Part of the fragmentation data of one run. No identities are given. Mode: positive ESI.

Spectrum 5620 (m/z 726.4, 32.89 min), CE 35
Product m/z   Abund (%)
      270.3          23
      275.4          11
      277.3          28
      298.5          14
      372.0          13
      419.0          15
      463.1          27
      487.5          15
      501.6          16
      508.5          26
      515.2          27
      516.2          15
      518.3          23
      563.8          26
      565.4          11
      577.7          52
      586.3          67
      590.8          30
      594.4          24
      608.6          56
      609.4         100
      612.4          73
      613.4          19
      614.6          13
      617.7          15
      626.7          66
      627.7          66
      628.9          18
      640.4          15
      659.5          30
      663.5          26
      664.4          21
      681.7          34
      685.4          18
      707.2          67
      708.5          44

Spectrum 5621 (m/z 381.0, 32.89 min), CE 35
Product m/z   Abund (%)
      312.0          31
      313.0         100

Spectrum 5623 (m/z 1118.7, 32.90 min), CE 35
Product m/z   Abund (%)
      792.2          12
      793.4          34
      794.3          38
      836.7           8
      920.5          13
      955.2           9
      956.3         100
     1064.5           7
     1082.3           6

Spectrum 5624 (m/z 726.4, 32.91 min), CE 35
Product m/z   Abund (%)
      287.5          12
      310.7          11
      348.4          34
      351.3          15
      372.3          28
      381.2          14
      386.4          30
      387.0          19
      433.3          38
      455.5          27
      470.5          19
      486.3          20
      488.4          11
      517.7          38
      534.1          23
      554.4          35
      557.9          19
      564.3          16
      567.6          28
      571.1          16
      598.5          35
      604.4          12
      608.2          69
      609.5          38
      610.7          22
      613.3          38
      614.4          14
      627.3          98
      628.2          23
      635.7          50
      657.2          21
      667.1          40
      683.2          28
      690.5          30
      707.2          50
      708.6         100

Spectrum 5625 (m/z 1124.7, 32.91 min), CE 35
Product m/z   Abund (%)
      994.6           8
      995.7           6
     1065.7         100
     1066.6          98
     1096.6           4
     1105.7          23
     1106.6          25

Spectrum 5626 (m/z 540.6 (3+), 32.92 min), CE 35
Product m/z   Abund (%)
      157.0          49
      237.5         100
      291.3          20
      327.4          41
      360.1          42
      361.1          82
      377.9          51
      417.3          21
      420.2          49
      449.2          18
      460.4          20
      462.7          17
      478.4          32
      485.1          13
      496.9          88
      501.5          39
      504.2          72
      512.3          72
      513.5          55
      522.0          11
      523.5          67
      524.6          11

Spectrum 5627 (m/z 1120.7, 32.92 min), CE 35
Product m/z   Abund (%)
      321.9          13
      490.4           6
      561.6          11
      602.4          16
      621.0           6
      652.0           7
      665.5          17
      722.4          11
      738.4          11
      768.6           6
      779.4          13
      796.5          56
      810.9           9
      877.9          26
      879.5          56
      890.1          29
      894.3           7
      904.5           7
      912.5          19
      919.4           9
      921.5          10
      922.5          10
      924.1           7
      948.5          24
      957.5          26
      958.2          24
      990.0         100
      992.3          19
     1007.8          74
     1010.7          29
     1015.8           6
     1024.0          15
     1056.4          45
     1066.6           9
     1093.5          90
     1102.1          11

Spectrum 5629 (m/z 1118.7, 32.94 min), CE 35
Product m/z   Abund (%)
      376.6           5
      636.5           8
      669.3           4
      687.4           5
      704.5          11
      715.2           8
      756.7           5
      776.5           7
      792.3          16
      793.4          67
      794.4         100
      835.4           4
      836.2          10
      884.5           8
      900.4           6
      902.5          15
      920.3          28
      954.5          10
      955.4          15
      956.4          98
      989.4           5
     1046.3          10
     1082.1           5
     1082.8          12
     1106.9          11

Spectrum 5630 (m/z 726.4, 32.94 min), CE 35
Product m/z   Abund (%)
      217.2           5
      335.5           6
      397.7          11
      440.2           8
      441.9          11
      458.3          11
      468.9           4
      487.7          14
      500.1          14
      513.3           8
      514.0          24
      527.1           8
      541.4           9
      553.6           8
      563.3          15
      564.4           8
      589.5           7
      592.4           5
      599.1          10
      608.2          32
      609.3          99
      610.3           9
      613.5          74
      614.3          21
      624.8          12
      626.3           6
      627.5         100
      628.5          40
      633.8          14
      675.2          11
      682.5          39
      690.2           7
      698.3           4
      707.0          68
      708.1          51

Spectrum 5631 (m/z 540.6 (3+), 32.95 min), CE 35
Product m/z   Abund (%)
      161.4          30
      182.5           9
      228.1          18
      233.1          66
      237.2          40
      248.3           7
      268.0          47
      298.1          18
      302.3          20
      327.5          18
      348.9          11
      351.4          26
      352.0          29
      368.4          54
      372.4          11
      376.0           6
      404.3          27
      409.0           9
      412.5          33
      423.6          17
      454.3          18
      455.6          11
      466.0          50
      469.3          55
      472.2          64
      476.4          11
      479.1          23
      482.9          23
      491.6          24
      496.1          10
      497.1          12
      522.5          66
      523.5         100
      532.5          83

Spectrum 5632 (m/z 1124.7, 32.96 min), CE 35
Product m/z   Abund (%)
      994.5           7
      995.6           6
     1038.7           4
     1065.8          86
     1066.7         100
     1105.7          16
     1106.6          26

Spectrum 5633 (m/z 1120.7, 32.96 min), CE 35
Product m/z   Abund (%)
      355.3          21
      498.4          20
      526.3          21
      586.5          14
      587.3          23
      657.5          16
      688.3          14
      706.7          16
      743.7          27
      749.6          24
      768.2          18
      772.2          16
      796.3          83
      813.2          14
      815.3          20
      879.3          14
      890.1          26
      918.7          20
      920.5          28
      948.7          33
      954.2          23
      958.1          36
      958.8          19
      964.7          53
      990.2          83
      994.8         100
     1002.4          14
     1007.8          39
     1010.6          31
     1055.9          20
     1056.6          16
     1063.1          26
     1066.6          23
     1088.4          16
     1093.5          73
     1102.4          20

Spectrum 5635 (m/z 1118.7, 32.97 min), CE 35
Product m/z   Abund (%)
      397.5           5
      607.1           4
      613.6           6
      623.9          10
      668.1           4
      673.5           5
      681.9          11
      687.0           6
      704.7           6
      705.3          24
      792.5           8
      793.4          39
      794.5         100
      797.4          11
      919.7           9
      955.3          38
      956.4          82
      959.4           5
      965.6           5
     1082.4          17

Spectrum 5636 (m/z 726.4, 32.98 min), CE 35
Product m/z   Abund (%)
      251.3          12
      321.0           7
      338.4          12
      368.3          11
      395.6           6
      401.3           7
      444.0          15
      444.8           6
      475.3          10
      496.3          17
      507.3          18
      524.3          19
      559.4          40
      564.3          22
      587.3          10
      608.2          48
      609.2         100
      610.6          21
      611.5           9
      613.3          24
      614.5          11
      627.3          60
      628.6          77
      635.1          23
      642.3          30
      645.5          25
      652.6          10
      673.3          11
      680.2           6
      690.1           8
      694.5           9
      707.5          36
      708.6          22
      710.3           7
      716.7          27
      717.8          11

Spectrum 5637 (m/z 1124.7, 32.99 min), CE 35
Product m/z   Abund (%)
      994.6           7
      995.7           6
     1038.8           5
     1065.7          88
     1066.6         100
     1096.7           4
     1105.7          22
     1106.6          23

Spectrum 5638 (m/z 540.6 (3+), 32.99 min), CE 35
Product m/z   Abund (%)
      193.2          26
      198.6          15
      271.1          24
      293.2          24
      309.0          64
      324.2          11
      326.2          18
      351.2          15
      377.9         100
      379.4          19
      391.2          24
      394.9          31
      407.2          11
      441.3          56
      462.2          15
      464.1          26
      465.0          23
      467.4          15
      481.2          10
      494.2          46
      495.4          53
      497.4          34
      505.8          62
      522.0          28
      523.1          87
      531.8          61
      612.3          67
      680.3          25

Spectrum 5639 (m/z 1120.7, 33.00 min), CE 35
Product m/z   Abund (%)
      541.5          20
      613.3          13
      630.5          10
      654.4          24
      738.5          43
      765.7          36
      777.9          18
      796.7          45
      808.9          28
      817.2          12
      829.9          11
      836.6          14
      863.7          16
      878.3          34
      889.7          11
      892.7          24
      922.5          12
      946.7          11
      958.5          40
      964.1          18
      975.5          22
      990.1          10
     1007.7         100
     1010.2          38
     1011.1          22
     1025.8          19
     1034.7          13
     1035.7          22
     1059.7          11
     1062.4          17
     1063.7          16
     1077.6          48
     1084.1          23
     1088.0          11
     1093.8          78
     1102.0          12

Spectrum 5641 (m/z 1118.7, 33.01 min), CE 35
Product m/z   Abund (%)
      462.1          10
      555.9           5
      666.5          14
      705.4          10
      775.6           5
      783.3           9
      793.7          10
      794.4          43
      804.4           7
      836.3          12
      884.1           6
      920.6          25
      955.1          16
      956.4         100
      997.3           9
     1082.4           5
     1100.4          20

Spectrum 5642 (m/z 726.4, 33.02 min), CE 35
Product m/z   Abund (%)
      262.9           8
      333.2           9
      362.3           8
      395.1           6
      405.4           9
      412.3           8
      425.5           6
      439.1           6
      446.1           5
      455.2           5
      470.1          10
      498.4           5
      511.1           9
      552.3          21
      558.8          32
      564.3           7
      573.4          15
      581.4           6
      597.3           9
      599.0          12
      608.4          59
      609.2          41
      613.5         100
      614.8          13
      617.0           4
      625.3           5
      627.5          58
      628.4          52
      644.5          16
      647.2          11
      649.6           8
      658.1           5
      679.2           9
      707.8          85
      709.3           5
      711.8          29

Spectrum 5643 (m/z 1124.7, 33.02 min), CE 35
Product m/z   Abund (%)
      994.6           7
      995.7           6
     1065.7         100
     1066.6          89
     1105.7          22
     1106.7          22

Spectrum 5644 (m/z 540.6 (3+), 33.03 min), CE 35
Product m/z   Abund (%)
      200.9          16
      232.1          33
      234.5          21
      243.2          17
      253.2          92
      259.0          11
      277.4          27
      317.1          31
      322.5          30
      327.1          82
      336.3          49
      340.4          30
      353.4          42
      376.3          17
      386.3          29
      396.1          43
      411.4          11
      429.0          11
      431.3          14
      439.3          18
      448.2          88
      450.1          16
      452.1          12
      461.9          31
      480.4           9
      497.5          39
      499.8          11
      510.0          19
      512.9          20
      515.9          39
      522.3         100
      523.1          56
      532.1          62
      741.4          26

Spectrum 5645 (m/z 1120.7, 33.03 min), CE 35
Product m/z   Abund (%)
      522.7          15
      588.1          18
      604.6           9
      691.3          10
      717.1          11
      765.4          28
      766.0           9
      777.4          22
      781.7           6
      797.9          10
      828.2          10
      863.7          10
      876.4          20
      877.6          30
      879.5          91
      881.6          18
      889.8          60
      918.3           8
      948.7          20
      957.5          24
      958.2           7
      964.8          42
      969.9           9
      987.6          10
      990.3          48
      992.6          15
     1007.8         100
     1010.4          35
     1011.0          19
     1030.5          13
     1034.7          15
     1040.6           9
     1062.8          14
     1066.7          17
     1077.2          11
     1093.5          95

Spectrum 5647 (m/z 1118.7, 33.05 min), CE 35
Product m/z   Abund (%)
      380.3          11
      463.3           4
      793.4          44
      794.4          35
      818.5          15
      822.9           6
      835.6           8
      859.0           6
      902.3          10
      908.8           9
      920.3          20
      938.3           7
      955.4           5
      956.4         100
     1046.1          15
     1056.1           5
     1082.5           5

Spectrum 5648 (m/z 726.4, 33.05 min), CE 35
Product m/z   Abund (%)
      256.2          37
      333.1          17
      335.0           7
      339.4          12
      345.2           7
      382.9           6
      386.3           9
      395.3           5
      412.0           9
      432.9           7
      472.0          11
      473.3           5
      474.2          16
      476.2          13
      502.4           6
      515.9          11
      553.3           7
      563.3           5
      586.3           8
      608.4          17
      609.4         100
      613.6          28
      614.3          15
      619.9          17
      626.2           9
      627.5          41
      628.4           9
      651.5           9
      667.1          11
      680.1           8
      685.2           5
      690.0          10
      694.2          10
      707.5          40
      708.5          21
      716.8          22

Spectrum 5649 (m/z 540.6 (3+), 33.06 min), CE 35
Product m/z   Abund (%)
      157.2          28
      243.4          22
      254.1          17
      258.0           8
      304.3          11
      341.1          34
      359.7          20
      364.1           7
      379.0          18
      389.2          10
      404.9          62
      435.4          26
      472.1         100
      476.0          14
      482.3          75
      483.1          59
      488.1          78
      496.4          16
      508.4          22
      509.5           8
      512.3           7
      513.4          14
      522.5          67
      523.7          21
      736.4          26
      796.4          23
      878.5          50
     1148.9          28

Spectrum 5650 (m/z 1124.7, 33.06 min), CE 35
Product m/z   Abund (%)
      994.6           5
      995.6           6
     1065.7          82
     1066.6         100
     1105.7          18
     1106.6          24

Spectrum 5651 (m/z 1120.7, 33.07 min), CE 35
Product m/z   Abund (%)
      586.6          30
      646.2          32
      647.3          43
      651.6          76
      741.8          28
      762.9          31
      765.9          21
      810.9          63
      819.5          19
      829.4          44
      843.0          78
      847.1          76
      863.9          16
      877.6          63
      879.0          42
      879.7          29
      894.8          65
      921.2          16
      922.2          18
      924.5          20
      948.6          21
      957.4          56
      958.4          26
      963.3          12
      964.6          28
      977.1          60
      990.1         100
     1007.8          93
     1010.5          73
     1056.3          45
     1062.8          29
     1083.9          22
     1089.1          17
     1093.2          14
     1093.8          71
     1102.5          64

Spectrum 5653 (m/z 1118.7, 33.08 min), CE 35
Product m/z   Abund (%)
      633.4          12
      638.1          19
      704.5          12
      705.6           7
      743.2          20
      759.5           7
      779.3           9
      793.1          16
      794.5         100
      920.5          15
      956.5          68

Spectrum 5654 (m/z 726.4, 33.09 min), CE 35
Product m/z   Abund (%)
      373.4          12
      385.7           9
      441.2          10
      489.3           5
      513.4          10
      554.5          23
      562.6           4
      569.3          11
      605.5          12
      607.5           7
      608.6          37
      609.4         100
      613.6          50
      627.5          29
      664.7           5
      667.5           4
      669.7           6
      680.2           5
      690.4          17
      697.3           8
      707.5          52
      708.5          20

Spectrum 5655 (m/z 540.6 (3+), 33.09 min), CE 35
Product m/z   Abund (%)
      165.5           6
      220.9          20
      235.2          15
      258.1           9
      284.4          30
      291.2          16
      309.3          23
      328.2          10
      378.3         100
      398.9           6
      404.2          17
      418.9          10
      424.3          19
      430.5          16
      441.0          31
      472.0          18
      491.6          12
      495.4          20
      504.9          27
      512.2          10
      522.2          76
      523.2          18
      524.1          17
      575.3          12
      736.4          29

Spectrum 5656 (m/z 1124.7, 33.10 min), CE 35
Product m/z   Abund (%)
      994.6           8
      995.7           6
     1065.6          97
     1066.6         100
     1095.6           4
     1105.7          23
     1106.7          25

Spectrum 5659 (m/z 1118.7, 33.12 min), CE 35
Product m/z   Abund (%)
      376.4          47
      666.7          16
      672.3          14
      792.9          26
      794.6           6
      809.6           9
      827.2          19
      830.5          26
      840.3          13
      922.5          37
      954.1          20
      956.5         100

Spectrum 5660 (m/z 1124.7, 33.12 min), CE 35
Product m/z   Abund (%)
      994.6           7
      995.7           6
     1065.7         100
     1066.6          93
     1105.7          23
     1106.7          22

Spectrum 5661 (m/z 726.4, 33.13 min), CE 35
Product m/z   Abund (%)
      263.3          19
      329.2          26
      333.0          24
      365.2           8
      366.8          13
      401.3          11
      415.2           7
      447.3          25
      449.1          17
      456.2          35
      480.1          16
      513.7          18
      527.6          12
      545.3          14
      553.2          11
      563.5          39
      564.3          23
      595.2          23
      608.3          55
      609.4          88
      611.4          32
      613.5          67
      627.4          83
      628.6          80
      641.4           8
      647.6          11
      657.2          22
      665.9          53
      682.2          10
      685.5          22
      688.9          11
      702.9          20
      707.5         100
      708.6          22
      710.6           8
      717.9          16

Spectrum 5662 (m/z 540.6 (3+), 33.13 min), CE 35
Product m/z   Abund (%)
      193.7          10
      231.0           6
      250.4           4
      305.2           5
      323.5           7
      408.5          11
      449.2          19
      450.1           5
      452.5           8
      467.7           4
      474.9          15
      478.1          11
      481.2           7
      491.3          11
      496.1           5
      513.4          15
      522.5          31
      680.5          17
      736.3         100
      746.4           8
      923.2           5
      994.5           8

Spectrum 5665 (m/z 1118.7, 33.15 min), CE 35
Product m/z   Abund (%)
      369.1          28
      470.2          16
      595.5          17
      669.4          48
      687.6          11
      774.9          15
      794.4          18
      888.0          27
      920.4          27
      938.4          41
      955.5          18
      956.2         100
     1087.0           8
     1100.8          20

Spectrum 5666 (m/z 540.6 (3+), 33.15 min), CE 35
Product m/z   Abund (%)
      162.2           9
      180.9          39
      238.3          14
      337.4          17
      376.0          22
      377.5          13
      430.9          15
      442.2          28
      444.1          13
      448.2          50
      449.6          33
      455.2          66
      460.7          35
      467.3           7
      486.4           7
      493.0          17
      508.3          35
      513.3          26
      518.4          16
      522.6          50
      523.3         100
      531.8          12
      781.5          11
     1221.9           7

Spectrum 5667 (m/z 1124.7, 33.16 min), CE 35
Product m/z   Abund (%)
      994.6           6
      995.6           7
     1065.7          79
     1066.6         100
     1105.7          19
     1106.7          25

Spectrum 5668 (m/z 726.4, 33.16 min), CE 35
Product m/z   Abund (%)
      287.2           8
      319.4           6
      332.3           7
      333.2           9
      349.2          10
      351.0          13
      401.5           6
      409.2          17
      417.4           9
      431.3           6
      439.2          12
      441.3           9
      471.3           7
      474.5          16
      484.7          15
      503.2          11
      529.3          19
      541.7           9
      569.5          24
      580.5          10
      609.0          51
      609.7          25
      612.9          27
      613.7          57
      627.4         100
      628.5          22
      636.1          17
      643.1          19
      652.2          21
      653.3          16
      666.1           6
      678.7          33
      689.3          28
      690.3           8
      697.7          31
      708.3           7

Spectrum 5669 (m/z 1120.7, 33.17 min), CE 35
Product m/z   Abund (%)
      525.0          10
      678.1          13
      722.7           8
      746.0          13
      758.1          16
      765.4          13
      766.1           6
      768.5           5
      772.1           9
      777.8          24
      794.1          10
      796.3          10
      808.8          10
      811.1          10
      877.9          25
      890.1           8
      912.5           5
      918.4          18
      950.8           6
      957.2          23
      959.7           7
      964.6           8
      967.0          26
      989.4           8
      990.2          31
      994.5          10
     1007.7         100
     1010.3          70
     1015.4          11
     1025.8           5
     1029.6          19
     1062.7          20
     1077.8          13
     1094.0          16

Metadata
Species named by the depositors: Brassica oleracea var. capitata
Instrument: LTQ-FT (Thermo Fisher Scientific)
This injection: cultivar: YR Seisyun; treatment: 0t compost; organism: Brassica oleracea var. capitata; tissue: leaf
Data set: Effect of compost for cabbage metabolites
